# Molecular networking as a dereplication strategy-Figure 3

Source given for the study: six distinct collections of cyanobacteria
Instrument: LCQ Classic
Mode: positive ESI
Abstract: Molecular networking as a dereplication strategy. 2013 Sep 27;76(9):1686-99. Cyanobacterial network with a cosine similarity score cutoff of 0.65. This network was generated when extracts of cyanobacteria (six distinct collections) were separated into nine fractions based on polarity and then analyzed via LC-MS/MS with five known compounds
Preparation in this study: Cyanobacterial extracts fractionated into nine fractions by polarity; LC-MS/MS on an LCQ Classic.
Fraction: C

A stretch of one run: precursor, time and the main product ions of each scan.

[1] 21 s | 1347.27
mz:679.87 ab:192
mz:941.64 ab:136
mz:1055.61 ab:309
mz:1143.11 ab:537
mz:1251.50 ab:153
mz:1287.33 ab:379
mz:1290.79 ab:149
mz:1301.46 ab:999
mz:1314.57 ab:465
mz:1330.24 ab:193
mz:1336.11 ab:373

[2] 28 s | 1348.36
mz:685.50 ab:44
mz:1071.36 ab:185
mz:1075.79 ab:93
mz:1217.08 ab:115
mz:1219.28 ab:160
mz:1231.66 ab:69
mz:1242.44 ab:197
mz:1264.42 ab:81
mz:1296.08 ab:127
mz:1310.48 ab:174
mz:1313.51 ab:249
mz:1326.87 ab:67
mz:1348.33 ab:999

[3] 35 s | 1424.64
mz:428.50 ab:220
mz:502.63 ab:164
mz:1052.14 ab:86
mz:1083.51 ab:185
mz:1091.88 ab:284
mz:1102.12 ab:193
mz:1191.68 ab:113
mz:1226.44 ab:75
mz:1238.39 ab:93
mz:1250.01 ab:285
mz:1252.13 ab:116
mz:1276.34 ab:258
mz:1282.02 ab:275
mz:1291.19 ab:273
mz:1293.85 ab:220
mz:1294.70 ab:87
mz:1298.96 ab:566
mz:1321.92 ab:594
mz:1327.08 ab:263
mz:1351.17 ab:102
mz:1356.21 ab:999
mz:1357.00 ab:286
mz:1358.02 ab:140
mz:1369.56 ab:152
mz:1378.11 ab:192
mz:1390.05 ab:281
mz:1421.75 ab:167
mz:1424.52 ab:359

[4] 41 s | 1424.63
mz:428.88 ab:110
mz:751.15 ab:310
mz:766.88 ab:101
mz:1013.52 ab:165
mz:1096.33 ab:179
mz:1193.09 ab:103
mz:1219.92 ab:210
mz:1238.04 ab:75
mz:1250.27 ab:100
mz:1253.79 ab:180
mz:1276.20 ab:169
mz:1288.51 ab:281
mz:1290.00 ab:108
mz:1291.59 ab:62
mz:1321.74 ab:232
mz:1355.60 ab:127
mz:1356.26 ab:999
mz:1358.89 ab:205
mz:1372.06 ab:86
mz:1375.14 ab:288
mz:1379.27 ab:55
mz:1389.94 ab:124
mz:1393.88 ab:135
mz:1396.12 ab:145
mz:1405.47 ab:408
mz:1410.30 ab:221
mz:1417.06 ab:97
mz:1424.82 ab:206

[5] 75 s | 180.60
mz:120.63 ab:692
mz:146.94 ab:250
mz:148.36 ab:999
mz:166.53 ab:388

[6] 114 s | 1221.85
mz:399.69 ab:82
mz:531.76 ab:56
mz:535.13 ab:21
mz:543.01 ab:46
mz:565.91 ab:21
mz:646.01 ab:45
mz:765.97 ab:35
mz:777.96 ab:53
mz:778.99 ab:56
mz:857.87 ab:87
mz:859.84 ab:36
mz:866.04 ab:82
mz:866.79 ab:43
mz:877.95 ab:318
mz:889.68 ab:151
mz:957.90 ab:24
mz:978.01 ab:193
mz:978.93 ab:196
mz:989.97 ab:574
mz:991.01 ab:70
mz:1069.97 ab:30
mz:1070.74 ab:56
mz:1089.31 ab:36
mz:1089.95 ab:999
mz:1091.01 ab:84
mz:1221.82 ab:59

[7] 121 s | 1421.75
mz:488.71 ab:40
mz:633.80 ab:118
mz:753.66 ab:58
mz:777.70 ab:53
mz:857.91 ab:59
mz:866.34 ab:199
mz:877.89 ab:105
mz:878.95 ab:81
mz:896.00 ab:35
mz:958.12 ab:40
mz:965.99 ab:223
mz:966.86 ab:47
mz:977.97 ab:193
mz:979.19 ab:137
mz:1077.80 ab:75
mz:1078.87 ab:120
mz:1081.16 ab:28
mz:1089.83 ab:711
mz:1091.00 ab:71
mz:1107.39 ab:48
mz:1177.82 ab:170
mz:1189.85 ab:767
mz:1190.87 ab:151
mz:1214.01 ab:47
mz:1269.88 ab:92
mz:1289.78 ab:999
mz:1290.85 ab:228
mz:1421.90 ab:78

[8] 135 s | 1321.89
mz:441.92 ab:53
mz:553.80 ab:61
mz:562.90 ab:47
mz:677.55 ab:95
mz:765.81 ab:117
mz:778.69 ab:57
mz:787.24 ab:45
mz:857.85 ab:83
mz:864.09 ab:51
mz:866.96 ab:149
mz:877.92 ab:251
mz:965.94 ab:63
mz:966.89 ab:59
mz:977.84 ab:420
mz:978.88 ab:213
mz:989.99 ab:397
mz:990.91 ab:46
mz:1069.73 ab:78
mz:1071.31 ab:89
mz:1071.97 ab:39
mz:1077.81 ab:341
mz:1078.91 ab:134
mz:1089.85 ab:972
mz:1090.92 ab:373
mz:1189.83 ab:999
mz:1190.84 ab:330
mz:1301.76 ab:74
mz:1321.94 ab:65

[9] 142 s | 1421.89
mz:441.93 ab:45
mz:675.13 ab:38
mz:815.71 ab:20
mz:823.97 ab:31
mz:865.99 ab:87
mz:866.92 ab:47
mz:877.89 ab:65
mz:957.86 ab:71
mz:965.77 ab:92
mz:977.98 ab:303
mz:978.81 ab:108
mz:1057.94 ab:83
mz:1077.74 ab:365
mz:1078.87 ab:77
mz:1089.76 ab:228
mz:1090.71 ab:83
mz:1095.99 ab:50
mz:1177.75 ab:323
mz:1178.89 ab:91
mz:1189.90 ab:999
mz:1190.86 ab:117
mz:1289.82 ab:679
mz:1290.80 ab:412

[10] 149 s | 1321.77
mz:533.79 ab:32
mz:652.03 ab:44
mz:654.90 ab:41
mz:666.89 ab:34
mz:733.87 ab:52
mz:754.95 ab:27
mz:763.77 ab:38
mz:766.06 ab:49
mz:777.96 ab:47
mz:857.65 ab:25
mz:865.83 ab:49
mz:866.76 ab:46
mz:877.92 ab:247
mz:957.93 ab:22
mz:977.93 ab:465
mz:978.92 ab:65
mz:979.63 ab:26
mz:989.25 ab:59
mz:989.95 ab:279
mz:990.98 ab:86
mz:1057.68 ab:37
mz:1069.62 ab:23
mz:1077.90 ab:354
mz:1089.88 ab:545
mz:1090.86 ab:78
mz:1189.84 ab:999
mz:1190.86 ab:368
mz:1321.95 ab:120

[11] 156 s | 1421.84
mz:561.71 ab:25
mz:653.80 ab:69
mz:665.70 ab:26
mz:707.48 ab:25
mz:753.80 ab:34
mz:781.36 ab:29
mz:866.04 ab:35
mz:866.97 ab:40
mz:867.97 ab:55
mz:878.03 ab:117
mz:879.11 ab:28
mz:966.88 ab:21
mz:977.98 ab:224
mz:978.89 ab:63
mz:1057.97 ab:30
mz:1066.02 ab:49
mz:1076.06 ab:81
mz:1077.86 ab:294
mz:1078.95 ab:72
mz:1089.82 ab:316
mz:1090.80 ab:69
mz:1177.98 ab:175
mz:1179.59 ab:27
mz:1189.83 ab:999
mz:1190.96 ab:143
mz:1289.77 ab:701
mz:1290.74 ab:86
mz:1421.85 ab:56

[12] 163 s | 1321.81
mz:434.05 ab:35
mz:654.99 ab:35
mz:665.90 ab:25
mz:766.03 ab:44
mz:777.87 ab:45
mz:858.82 ab:67
mz:865.91 ab:80
mz:877.81 ab:200
mz:879.01 ab:41
mz:977.94 ab:297
mz:978.88 ab:68
mz:989.84 ab:281
mz:990.88 ab:42
mz:1057.57 ab:48
mz:1077.84 ab:199
mz:1089.82 ab:652
mz:1090.84 ab:167
mz:1189.09 ab:25
mz:1189.82 ab:999
mz:1190.98 ab:222
mz:1321.76 ab:42

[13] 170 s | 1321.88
mz:413.90 ab:21
mz:654.14 ab:29
mz:665.86 ab:60
mz:767.17 ab:31
mz:855.93 ab:30
mz:857.72 ab:43
mz:865.78 ab:42
mz:877.97 ab:103
mz:878.94 ab:134
mz:977.91 ab:209
mz:978.83 ab:80
mz:979.81 ab:29
mz:989.89 ab:261
mz:990.79 ab:47
mz:1070.75 ab:22
mz:1077.88 ab:230
mz:1078.80 ab:73
mz:1089.92 ab:414
mz:1090.78 ab:27
mz:1169.83 ab:56
mz:1189.89 ab:999
mz:1190.81 ab:209
mz:1238.12 ab:27
mz:1321.90 ab:34

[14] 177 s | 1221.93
mz:541.66 ab:29
mz:553.91 ab:35
mz:641.70 ab:20
mz:665.88 ab:29
mz:724.19 ab:162
mz:765.98 ab:45
mz:777.98 ab:49
mz:778.85 ab:43
mz:847.08 ab:29
mz:857.74 ab:61
mz:865.81 ab:39
mz:867.04 ab:29
mz:878.06 ab:201
mz:889.98 ab:256
mz:957.85 ab:90
mz:969.83 ab:46
mz:977.81 ab:161
mz:978.95 ab:37
mz:980.09 ab:25
mz:989.91 ab:490
mz:990.80 ab:60
mz:1089.86 ab:999
mz:1090.79 ab:108
mz:1222.05 ab:31

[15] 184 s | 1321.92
mz:543.10 ab:24
mz:654.89 ab:63
mz:666.23 ab:54
mz:745.79 ab:50
mz:754.03 ab:41
mz:765.93 ab:91
mz:766.86 ab:42
mz:857.81 ab:58
mz:866.07 ab:51
mz:877.95 ab:210
mz:895.83 ab:23
mz:957.91 ab:33
mz:965.88 ab:48
mz:977.86 ab:220
mz:978.79 ab:28
mz:979.84 ab:45
mz:989.89 ab:402
mz:990.84 ab:51
mz:1069.98 ab:28
mz:1077.93 ab:271
mz:1078.74 ab:135
mz:1089.95 ab:596
mz:1090.92 ab:121
mz:1170.94 ab:32
mz:1189.85 ab:999
mz:1190.83 ab:191
mz:1321.70 ab:54

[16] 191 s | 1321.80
mz:654.13 ab:27
mz:746.15 ab:33
mz:754.12 ab:41
mz:755.19 ab:37
mz:766.93 ab:86
mz:777.73 ab:58
mz:865.67 ab:43
mz:878.01 ab:152
mz:879.09 ab:28
mz:954.73 ab:38
mz:957.85 ab:36
mz:965.66 ab:56
mz:975.57 ab:30
mz:977.89 ab:310
mz:989.97 ab:426
mz:991.04 ab:99
mz:1058.53 ab:25
mz:1069.72 ab:32
mz:1077.92 ab:317
mz:1079.71 ab:30
mz:1089.90 ab:555
mz:1090.95 ab:170
mz:1166.12 ab:73
mz:1169.23 ab:26
mz:1189.82 ab:999
mz:1190.85 ab:314
mz:1289.97 ab:31
mz:1321.76 ab:48

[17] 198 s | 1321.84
mz:442.72 ab:21
mz:464.04 ab:23
mz:542.98 ab:25
mz:573.93 ab:24
mz:653.99 ab:39
mz:763.71 ab:34
mz:765.80 ab:36
mz:766.54 ab:28
mz:778.09 ab:37
mz:826.43 ab:67
mz:865.98 ab:36
mz:867.01 ab:91
mz:878.02 ab:183
mz:957.45 ab:44
mz:965.89 ab:54
mz:969.89 ab:102
mz:977.97 ab:466
mz:979.12 ab:26
mz:989.93 ab:301
mz:991.05 ab:70
mz:1069.67 ab:105
mz:1077.86 ab:165
mz:1089.86 ab:711
mz:1090.85 ab:140
mz:1189.84 ab:999
mz:1190.93 ab:68
mz:1321.80 ab:57

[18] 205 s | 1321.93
mz:554.84 ab:25
mz:574.66 ab:28
mz:604.11 ab:41
mz:758.96 ab:26
mz:766.06 ab:32
mz:865.81 ab:49
mz:877.96 ab:70
mz:965.95 ab:73
mz:975.84 ab:32
mz:977.87 ab:137
mz:978.81 ab:30
mz:989.87 ab:241
mz:990.99 ab:122
mz:1057.87 ab:34
mz:1069.87 ab:52
mz:1070.75 ab:37
mz:1077.86 ab:77
mz:1078.91 ab:93
mz:1089.91 ab:289
mz:1090.91 ab:64
mz:1170.02 ab:30
mz:1189.84 ab:999
mz:1191.01 ab:170
mz:1321.69 ab:46

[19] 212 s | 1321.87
mz:400.08 ab:22
mz:542.01 ab:21
mz:746.11 ab:21
mz:765.96 ab:89
mz:766.79 ab:41
mz:815.10 ab:26
mz:865.91 ab:72
mz:877.85 ab:134
mz:878.68 ab:28
mz:958.10 ab:32
mz:965.81 ab:35
mz:970.19 ab:30
mz:977.95 ab:186
mz:978.93 ab:82
mz:989.87 ab:271
mz:990.50 ab:49
mz:991.31 ab:66
mz:1057.82 ab:26
mz:1069.88 ab:22
mz:1077.89 ab:180
mz:1078.88 ab:103
mz:1089.97 ab:549
mz:1090.92 ab:95
mz:1189.83 ab:999
mz:1190.82 ab:174
mz:1208.97 ab:31

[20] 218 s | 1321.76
mz:443.13 ab:21
mz:532.01 ab:30
mz:555.04 ab:26
mz:631.81 ab:41
mz:665.98 ab:31
mz:678.15 ab:34
mz:765.85 ab:45
mz:865.95 ab:33
mz:867.00 ab:33
mz:878.16 ab:139
mz:878.99 ab:24
mz:957.88 ab:40
mz:965.84 ab:31
mz:967.09 ab:25
mz:969.76 ab:63
mz:977.77 ab:226
mz:978.76 ab:34
mz:989.99 ab:624
mz:990.97 ab:69
mz:1077.94 ab:220
mz:1078.92 ab:40
mz:1089.79 ab:369
mz:1091.09 ab:73
mz:1170.00 ab:25
mz:1189.87 ab:999
mz:1190.89 ab:54
mz:1289.67 ab:42
mz:1321.83 ab:29

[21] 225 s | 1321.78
mz:653.69 ab:28
mz:665.81 ab:26
mz:841.96 ab:28
mz:845.98 ab:36
mz:865.95 ab:62
mz:877.90 ab:99
mz:878.86 ab:23
mz:947.13 ab:31
mz:965.80 ab:35
mz:966.75 ab:26
mz:977.95 ab:202
mz:978.87 ab:21
mz:989.87 ab:239
mz:1069.78 ab:63
mz:1077.86 ab:163
mz:1078.80 ab:22
mz:1089.92 ab:412
mz:1090.92 ab:76
mz:1132.13 ab:23
mz:1169.88 ab:28
mz:1189.88 ab:999
mz:1190.80 ab:92
mz:1321.66 ab:85

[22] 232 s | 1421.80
mz:542.13 ab:46
mz:542.95 ab:30
mz:746.00 ab:79
mz:765.89 ab:80
mz:865.70 ab:56
mz:877.89 ab:78
mz:907.59 ab:45
mz:957.74 ab:52
mz:965.90 ab:31
mz:967.06 ab:39
mz:977.95 ab:237
mz:1069.96 ab:36
mz:1077.78 ab:218
mz:1078.89 ab:88
mz:1089.90 ab:614
mz:1090.75 ab:144
mz:1119.87 ab:37
mz:1170.03 ab:37
mz:1177.48 ab:77
mz:1178.76 ab:63
mz:1189.82 ab:999
mz:1190.72 ab:144
mz:1289.82 ab:979
mz:1290.64 ab:288
mz:1292.20 ab:54
mz:1308.49 ab:44
mz:1380.71 ab:53
mz:1401.86 ab:81

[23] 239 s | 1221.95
mz:443.37 ab:41
mz:653.96 ab:34
mz:665.84 ab:20
mz:686.72 ab:23
mz:746.07 ab:33
mz:766.57 ab:21
mz:778.01 ab:204
mz:779.17 ab:49
mz:858.14 ab:61
mz:865.91 ab:86
mz:877.81 ab:570
mz:878.90 ab:74
mz:890.06 ab:127
mz:957.72 ab:63
mz:969.70 ab:62
mz:971.11 ab:41
mz:977.95 ab:192
mz:979.05 ab:118
mz:989.94 ab:663
mz:1069.67 ab:237
mz:1070.95 ab:29
mz:1089.94 ab:999
mz:1090.98 ab:183
mz:1107.81 ab:45
mz:1201.91 ab:36
mz:1221.76 ab:109

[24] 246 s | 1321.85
mz:654.90 ab:22
mz:753.74 ab:103
mz:765.90 ab:47
mz:767.07 ab:35
mz:778.34 ab:50
mz:786.11 ab:25
mz:846.62 ab:59
mz:857.97 ab:68
mz:866.03 ab:42
mz:877.94 ab:107
mz:974.62 ab:27
mz:977.82 ab:249
mz:978.86 ab:96
mz:989.84 ab:395
mz:990.97 ab:101
mz:1077.85 ab:329
mz:1078.84 ab:72
mz:1089.86 ab:697
mz:1090.76 ab:76
mz:1189.84 ab:999
mz:1190.83 ab:235
mz:1207.96 ab:44

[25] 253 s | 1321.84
mz:521.70 ab:22
mz:543.19 ab:24
mz:552.08 ab:34
mz:643.85 ab:25
mz:666.06 ab:83
mz:766.19 ab:73
mz:857.66 ab:39
mz:865.99 ab:84
mz:866.86 ab:70
mz:877.92 ab:170
mz:879.04 ab:83
mz:888.07 ab:37
mz:955.96 ab:24
mz:957.63 ab:49
mz:977.81 ab:372
mz:978.95 ab:51
mz:990.09 ab:323
mz:991.01 ab:106
mz:1057.68 ab:36
mz:1077.90 ab:390
mz:1078.92 ab:86
mz:1089.88 ab:656
mz:1090.91 ab:270
mz:1107.93 ab:29
mz:1169.56 ab:41
mz:1189.92 ab:999
mz:1190.80 ab:123
mz:1321.93 ab:90

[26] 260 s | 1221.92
mz:554.98 ab:22
mz:562.81 ab:28
mz:582.82 ab:49
mz:665.76 ab:92
mz:666.95 ab:35
mz:745.99 ab:88
mz:757.98 ab:42
mz:766.00 ab:48
mz:777.93 ab:99
mz:857.89 ab:65
mz:865.90 ab:93
mz:877.96 ab:132
mz:878.76 ab:43
mz:879.76 ab:44
mz:889.92 ab:30
mz:970.12 ab:37
mz:978.00 ab:295
mz:978.91 ab:65
mz:989.91 ab:609
mz:990.97 ab:48
mz:999.09 ab:33
mz:1069.98 ab:60
mz:1089.84 ab:999
mz:1090.87 ab:64

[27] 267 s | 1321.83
mz:632.92 ab:46
mz:634.02 ab:40
mz:665.98 ab:37
mz:666.73 ab:44
mz:746.11 ab:26
mz:754.75 ab:67
mz:765.99 ab:36
mz:866.87 ab:29
mz:877.97 ab:90
mz:899.04 ab:44
mz:957.87 ab:73
mz:965.68 ab:35
mz:969.71 ab:24
mz:977.93 ab:222
mz:978.96 ab:77
mz:989.97 ab:509
mz:991.05 ab:42
mz:1069.82 ab:43
mz:1077.73 ab:121
mz:1078.95 ab:25
mz:1089.95 ab:633
mz:1090.93 ab:95
mz:1169.76 ab:42
mz:1189.84 ab:999
mz:1190.88 ab:183
mz:1322.21 ab:23

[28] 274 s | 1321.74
mz:552.86 ab:21
mz:754.36 ab:29
mz:757.72 ab:46
mz:763.84 ab:22
mz:766.02 ab:27
mz:766.67 ab:32
mz:857.88 ab:34
mz:865.94 ab:21
mz:866.83 ab:67
mz:877.94 ab:249
mz:978.08 ab:79
mz:986.49 ab:29
mz:990.07 ab:307
mz:990.91 ab:48
mz:1077.40 ab:31
mz:1078.01 ab:100
mz:1078.86 ab:86
mz:1089.83 ab:372
mz:1090.95 ab:238
mz:1170.71 ab:23
mz:1189.82 ab:999
mz:1190.96 ab:153
mz:1287.11 ab:22
mz:1321.63 ab:28

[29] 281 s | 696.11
mz:262.61 ab:22
mz:264.71 ab:35
mz:308.65 ab:110
mz:352.58 ab:59
mz:396.68 ab:31
mz:441.01 ab:36
mz:484.82 ab:75
mz:528.87 ab:109
mz:634.78 ab:50
mz:637.31 ab:23
mz:679.09 ab:999

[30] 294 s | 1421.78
mz:626.06 ab:40
mz:655.02 ab:40
mz:762.96 ab:37
mz:766.14 ab:43
mz:846.04 ab:57
mz:865.64 ab:119
mz:866.76 ab:100
mz:877.80 ab:135
mz:957.70 ab:104
mz:965.78 ab:68
mz:967.01 ab:38
mz:977.84 ab:413
mz:978.82 ab:117
mz:1054.24 ab:87
mz:1065.46 ab:29
mz:1066.67 ab:35
mz:1068.03 ab:50
mz:1077.78 ab:306
mz:1078.73 ab:73
mz:1089.87 ab:999
mz:1177.74 ab:179
mz:1178.70 ab:33
mz:1189.88 ab:935
mz:1190.77 ab:165
mz:1269.66 ab:32
mz:1271.84 ab:54
mz:1289.72 ab:800
mz:1290.73 ab:193

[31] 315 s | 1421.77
mz:633.89 ab:32
mz:646.02 ab:40
mz:654.07 ab:32
mz:662.98 ab:60
mz:731.63 ab:28
mz:733.87 ab:36
mz:746.02 ab:115
mz:786.91 ab:52
mz:865.85 ab:46
mz:867.17 ab:125
mz:875.04 ab:55
mz:878.12 ab:48
mz:937.93 ab:57
mz:957.70 ab:42
mz:965.81 ab:91
mz:977.87 ab:421
mz:1077.87 ab:491
mz:1078.75 ab:237
mz:1089.97 ab:590
mz:1091.00 ab:52
mz:1097.73 ab:37
mz:1177.78 ab:416
mz:1178.94 ab:52
mz:1189.86 ab:885
mz:1190.90 ab:176
mz:1289.78 ab:999
mz:1290.82 ab:138
mz:1421.82 ab:116

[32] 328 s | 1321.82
mz:543.09 ab:53
mz:633.80 ab:35
mz:645.84 ab:31
mz:654.00 ab:62
mz:665.72 ab:43
mz:745.84 ab:61
mz:763.92 ab:76
mz:765.92 ab:51
mz:766.96 ab:21
mz:778.00 ab:71
mz:845.87 ab:27
mz:857.91 ab:64
mz:877.78 ab:248
mz:878.91 ab:27
mz:928.02 ab:25
mz:957.94 ab:49
mz:977.92 ab:261
mz:978.93 ab:37
mz:990.01 ab:249
mz:1070.86 ab:25
mz:1077.89 ab:219
mz:1079.05 ab:46
mz:1089.92 ab:674
mz:1091.00 ab:192
mz:1189.85 ab:999
mz:1190.84 ab:141
mz:1321.70 ab:60

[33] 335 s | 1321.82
mz:631.86 ab:32
mz:653.91 ab:41
mz:665.98 ab:169
mz:733.54 ab:73
mz:765.80 ab:32
mz:767.03 ab:63
mz:857.92 ab:23
mz:866.08 ab:43
mz:866.97 ab:77
mz:871.06 ab:25
mz:877.93 ab:421
mz:938.01 ab:26
mz:970.18 ab:61
mz:977.93 ab:324
mz:978.81 ab:140
mz:989.98 ab:374
mz:990.99 ab:24
mz:1020.16 ab:28
mz:1069.72 ab:96
mz:1077.93 ab:365
mz:1078.89 ab:81
mz:1089.98 ab:922
mz:1090.84 ab:120
mz:1169.61 ab:33
mz:1189.86 ab:999
mz:1190.77 ab:135
mz:1207.81 ab:69
mz:1321.92 ab:66

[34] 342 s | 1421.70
mz:507.95 ab:58
mz:541.89 ab:59
mz:666.01 ab:35
mz:774.35 ab:42
mz:866.01 ab:115
mz:957.82 ab:100
mz:966.74 ab:242
mz:977.84 ab:611
mz:978.85 ab:124
mz:1012.87 ab:54
mz:1057.65 ab:46
mz:1077.81 ab:256
mz:1078.86 ab:126
mz:1089.85 ab:367
mz:1090.81 ab:32
mz:1169.81 ab:57
mz:1170.98 ab:62
mz:1177.83 ab:357
mz:1189.24 ab:34
mz:1189.89 ab:985
mz:1190.88 ab:80
mz:1210.82 ab:63
mz:1269.91 ab:37
mz:1271.38 ab:89
mz:1289.78 ab:999
mz:1290.85 ab:168
mz:1320.75 ab:41
mz:1421.87 ab:71

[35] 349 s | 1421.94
mz:580.87 ab:38
mz:633.82 ab:32
mz:635.19 ab:46
mz:741.88 ab:49
mz:865.83 ab:43
mz:878.09 ab:72
mz:879.16 ab:44
mz:957.88 ab:120
mz:965.77 ab:59
mz:977.90 ab:304
mz:979.00 ab:74
mz:1057.92 ab:36
mz:1058.71 ab:56
mz:1070.08 ab:52
mz:1075.37 ab:50
mz:1077.87 ab:316
mz:1078.91 ab:160
mz:1089.92 ab:441
mz:1090.93 ab:41
mz:1158.13 ab:86
mz:1177.62 ab:181
mz:1178.97 ab:79
mz:1189.76 ab:999
mz:1190.67 ab:316
mz:1289.85 ab:581
mz:1290.71 ab:280
mz:1291.32 ab:37
mz:1386.67 ab:42

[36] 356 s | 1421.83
mz:452.94 ab:47
mz:542.07 ab:41
mz:665.85 ab:62
mz:755.01 ab:57
mz:765.84 ab:40
mz:865.86 ab:101
mz:877.96 ab:136
mz:879.02 ab:47
mz:966.90 ab:37
mz:977.78 ab:98
mz:978.85 ab:274
mz:998.69 ab:54
mz:1069.86 ab:41
mz:1077.76 ab:109
mz:1078.85 ab:41
mz:1089.77 ab:504
mz:1090.96 ab:146
mz:1149.79 ab:41
mz:1169.40 ab:55
mz:1177.97 ab:162
mz:1178.70 ab:35
mz:1179.88 ab:90
mz:1189.92 ab:999
mz:1190.98 ab:119
mz:1251.95 ab:52
mz:1289.84 ab:599
mz:1290.85 ab:302
mz:1421.96 ab:114

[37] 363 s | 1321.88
mz:755.58 ab:39
mz:765.92 ab:39
mz:766.90 ab:98
mz:777.90 ab:74
mz:784.91 ab:21
mz:865.92 ab:85
mz:866.84 ab:24
mz:877.93 ab:172
mz:966.26 ab:49
mz:977.88 ab:142
mz:978.93 ab:30
mz:989.85 ab:270
mz:990.55 ab:32
mz:1057.73 ab:69
mz:1077.80 ab:188
mz:1078.96 ab:106
mz:1089.85 ab:476
mz:1090.92 ab:31
mz:1169.95 ab:45
mz:1189.85 ab:999
mz:1190.78 ab:267
mz:1321.93 ab:82

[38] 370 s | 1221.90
mz:553.69 ab:32
mz:654.73 ab:35
mz:767.05 ab:22
mz:777.82 ab:96
mz:866.01 ab:136
mz:877.95 ab:136
mz:879.08 ab:40
mz:889.62 ab:74
mz:957.82 ab:24
mz:965.99 ab:29
mz:977.88 ab:250
mz:978.91 ab:48
mz:989.93 ab:280
mz:1069.80 ab:26
mz:1089.87 ab:999
mz:1090.58 ab:65
mz:1221.51 ab:104

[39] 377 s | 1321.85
mz:441.89 ab:21
mz:654.90 ab:35
mz:683.91 ab:22
mz:745.60 ab:22
mz:765.84 ab:28
mz:767.01 ab:26
mz:778.14 ab:27
mz:854.64 ab:20
mz:865.83 ab:77
mz:877.96 ab:148
mz:895.28 ab:33
mz:977.88 ab:231
mz:978.97 ab:101
mz:989.89 ab:352
mz:990.96 ab:88
mz:1069.58 ab:22
mz:1078.10 ab:157
mz:1079.00 ab:78
mz:1089.82 ab:458
mz:1090.96 ab:163
mz:1169.99 ab:20
mz:1189.87 ab:999
mz:1190.97 ab:136
mz:1321.85 ab:133

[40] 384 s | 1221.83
mz:381.82 ab:29
mz:406.67 ab:27
mz:439.95 ab:29
mz:442.97 ab:25
mz:553.92 ab:21
mz:645.98 ab:57
mz:725.85 ab:33
mz:778.04 ab:101
mz:779.24 ab:22
mz:845.77 ab:38
mz:857.34 ab:69
mz:877.94 ab:150
mz:890.07 ab:145
mz:957.87 ab:46
mz:969.64 ab:121
mz:977.94 ab:317
mz:978.84 ab:32
mz:990.07 ab:274
mz:999.10 ab:40
mz:1069.65 ab:44
mz:1089.89 ab:999
mz:1091.21 ab:29
mz:1189.69 ab:31
mz:1221.97 ab:101

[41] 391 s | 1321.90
mz:542.78 ab:20
mz:653.82 ab:42
mz:745.90 ab:43
mz:754.21 ab:25
mz:766.76 ab:30
mz:774.91 ab:28
mz:877.61 ab:139
mz:946.02 ab:21
mz:965.62 ab:71
mz:975.35 ab:28
mz:977.87 ab:296
mz:978.75 ab:130
mz:989.91 ab:306
mz:990.69 ab:28
mz:1077.99 ab:115
mz:1078.85 ab:124
mz:1089.94 ab:466
mz:1090.86 ab:68
mz:1170.74 ab:34
mz:1189.92 ab:999
mz:1190.90 ab:162
mz:1321.83 ab:63

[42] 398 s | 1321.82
mz:745.89 ab:35
mz:766.04 ab:82
mz:766.75 ab:28
mz:865.74 ab:35
mz:866.56 ab:45
mz:867.33 ab:37
mz:877.98 ab:118
mz:878.71 ab:37
mz:957.82 ab:44
mz:965.63 ab:51
mz:966.62 ab:74
mz:977.87 ab:275
mz:978.75 ab:98
mz:979.92 ab:35
mz:989.81 ab:227
mz:990.84 ab:47
mz:1057.79 ab:28
mz:1069.32 ab:22
mz:1077.92 ab:261
mz:1078.83 ab:46
mz:1089.82 ab:491
mz:1090.87 ab:79
mz:1169.84 ab:45
mz:1170.98 ab:34
mz:1189.95 ab:999
mz:1190.95 ab:217
mz:1207.88 ab:48
mz:1321.85 ab:53

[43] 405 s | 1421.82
mz:613.13 ab:44
mz:654.89 ab:110
mz:674.71 ab:65
mz:754.86 ab:114
mz:757.99 ab:49
mz:765.93 ab:131
mz:766.55 ab:36
mz:843.91 ab:35
mz:866.92 ab:36
mz:877.82 ab:143
mz:977.90 ab:495
mz:978.93 ab:152
mz:1045.63 ab:34
mz:1065.92 ab:65
mz:1075.75 ab:78
mz:1077.79 ab:297
mz:1079.07 ab:70
mz:1089.93 ab:557
mz:1090.97 ab:86
mz:1108.20 ab:92
mz:1170.77 ab:45
mz:1177.93 ab:288
mz:1189.75 ab:999
mz:1190.77 ab:281
mz:1217.98 ab:64
mz:1289.74 ab:950
mz:1290.78 ab:290
mz:1421.64 ab:124

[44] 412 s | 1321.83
mz:665.63 ab:27
mz:745.72 ab:59
mz:753.92 ab:112
mz:765.72 ab:95
mz:774.86 ab:35
mz:778.11 ab:41
mz:865.72 ab:88
mz:866.49 ab:26
mz:875.64 ab:48
mz:877.99 ab:65
mz:879.01 ab:24
mz:958.00 ab:35
mz:965.86 ab:121
mz:970.09 ab:25
mz:977.80 ab:380
mz:978.83 ab:80
mz:989.87 ab:272
mz:990.92 ab:29
mz:1077.80 ab:300
mz:1078.86 ab:133
mz:1089.92 ab:999
mz:1090.85 ab:297
mz:1109.70 ab:41
mz:1169.95 ab:22
mz:1189.82 ab:939
mz:1190.89 ab:245
mz:1208.64 ab:47
mz:1321.82 ab:122

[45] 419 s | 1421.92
mz:745.86 ab:49
mz:754.90 ab:44
mz:766.16 ab:52
mz:855.07 ab:54
mz:857.90 ab:48
mz:865.71 ab:53
mz:877.61 ab:26
mz:885.81 ab:32
mz:957.73 ab:41
mz:965.97 ab:51
mz:966.77 ab:51
mz:977.78 ab:336
mz:978.83 ab:125
mz:1058.69 ab:29
mz:1077.68 ab:188
mz:1089.93 ab:402
mz:1090.98 ab:128
mz:1169.72 ab:49
mz:1170.83 ab:45
mz:1176.98 ab:50
mz:1178.08 ab:209
mz:1189.84 ab:568
mz:1190.75 ab:223
mz:1249.87 ab:26
mz:1269.83 ab:34
mz:1289.72 ab:999
mz:1290.94 ab:210
mz:1421.84 ab:66

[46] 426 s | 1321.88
mz:543.91 ab:38
mz:653.76 ab:30
mz:666.77 ab:33
mz:678.10 ab:37
mz:754.91 ab:28
mz:765.94 ab:102
mz:766.98 ab:98
mz:786.32 ab:49
mz:858.03 ab:47
mz:865.81 ab:27
mz:871.83 ab:49
mz:877.83 ab:157
mz:879.14 ab:46
mz:957.77 ab:32
mz:967.23 ab:49
mz:969.89 ab:58
mz:977.92 ab:222
mz:978.94 ab:112
mz:989.98 ab:302
mz:990.91 ab:48
mz:1077.86 ab:246
mz:1079.19 ab:38
mz:1089.94 ab:823
mz:1090.97 ab:39
mz:1169.79 ab:41
mz:1189.85 ab:999
mz:1190.71 ab:249
mz:1321.79 ab:73

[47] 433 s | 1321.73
mz:450.60 ab:38
mz:488.15 ab:48
mz:655.01 ab:50
mz:663.65 ab:41
mz:745.82 ab:43
mz:765.89 ab:67
mz:766.78 ab:36
mz:857.49 ab:34
mz:865.88 ab:181
mz:866.86 ab:36
mz:867.85 ab:29
mz:877.94 ab:212
mz:878.66 ab:76
mz:966.85 ab:52
mz:969.69 ab:30
mz:977.84 ab:315
mz:989.92 ab:387
mz:990.76 ab:44
mz:1069.79 ab:67
mz:1077.93 ab:280
mz:1078.96 ab:43
mz:1088.80 ab:29
mz:1089.93 ab:772
mz:1090.92 ab:116
mz:1169.84 ab:51
mz:1189.76 ab:999
mz:1190.87 ab:173
mz:1302.06 ab:86

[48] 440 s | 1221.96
mz:442.18 ab:24
mz:467.97 ab:22
mz:605.22 ab:49
mz:646.10 ab:30
mz:676.02 ab:50
mz:682.99 ab:30
mz:766.01 ab:34
mz:778.05 ab:167
mz:845.56 ab:35
mz:855.78 ab:32
mz:866.71 ab:48
mz:867.92 ab:66
mz:877.92 ab:233
mz:878.76 ab:79
mz:889.97 ab:266
mz:957.99 ab:37
mz:970.00 ab:57
mz:976.01 ab:26
mz:977.91 ab:125
mz:978.75 ab:55
mz:980.11 ab:42
mz:990.01 ab:264
mz:991.09 ab:122
mz:1049.36 ab:43
mz:1069.96 ab:108
mz:1089.83 ab:999
mz:1091.05 ab:32
mz:1222.13 ab:66

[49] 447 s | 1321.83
mz:533.63 ab:38
mz:541.78 ab:105
mz:613.61 ab:28
mz:645.80 ab:54
mz:765.89 ab:190
mz:766.73 ab:77
mz:767.91 ab:26
mz:778.68 ab:54
mz:837.27 ab:32
mz:858.02 ab:31
mz:859.09 ab:31
mz:865.85 ab:53
mz:877.96 ab:85
mz:878.87 ab:72
mz:966.03 ab:48
mz:969.74 ab:35
mz:978.11 ab:239
mz:978.99 ab:33
mz:989.83 ab:389
mz:991.00 ab:130
mz:1057.56 ab:28
mz:1070.96 ab:30
mz:1077.85 ab:176
mz:1078.93 ab:187
mz:1089.80 ab:603
mz:1090.97 ab:115
mz:1189.78 ab:999
mz:1190.86 ab:193

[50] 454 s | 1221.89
mz:666.03 ab:32
mz:666.89 ab:23
mz:765.97 ab:62
mz:777.84 ab:66
mz:779.85 ab:35
mz:782.91 ab:25
mz:877.87 ab:109
mz:878.94 ab:51
mz:890.05 ab:53
mz:969.79 ab:57
mz:978.08 ab:199
mz:978.86 ab:32
mz:989.86 ab:258
mz:991.09 ab:36
mz:1069.86 ab:86
mz:1089.18 ab:27
mz:1089.86 ab:999
mz:1090.75 ab:57
mz:1222.07 ab:31

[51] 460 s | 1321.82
mz:542.80 ab:44
mz:654.82 ab:84
mz:665.60 ab:44
mz:745.76 ab:31
mz:747.02 ab:63
mz:765.91 ab:53
mz:777.92 ab:30
mz:865.83 ab:61
mz:866.94 ab:32
mz:876.31 ab:53
mz:877.81 ab:129
mz:878.74 ab:27
mz:969.66 ab:62
mz:978.06 ab:181
mz:978.92 ab:63
mz:989.99 ab:544
mz:991.04 ab:178
mz:1057.80 ab:51
mz:1058.66 ab:45
mz:1061.87 ab:36
mz:1070.71 ab:36
mz:1077.85 ab:290
mz:1089.94 ab:743
mz:1090.93 ab:60
mz:1169.89 ab:42
mz:1189.85 ab:999
mz:1190.83 ab:253
mz:1321.61 ab:37
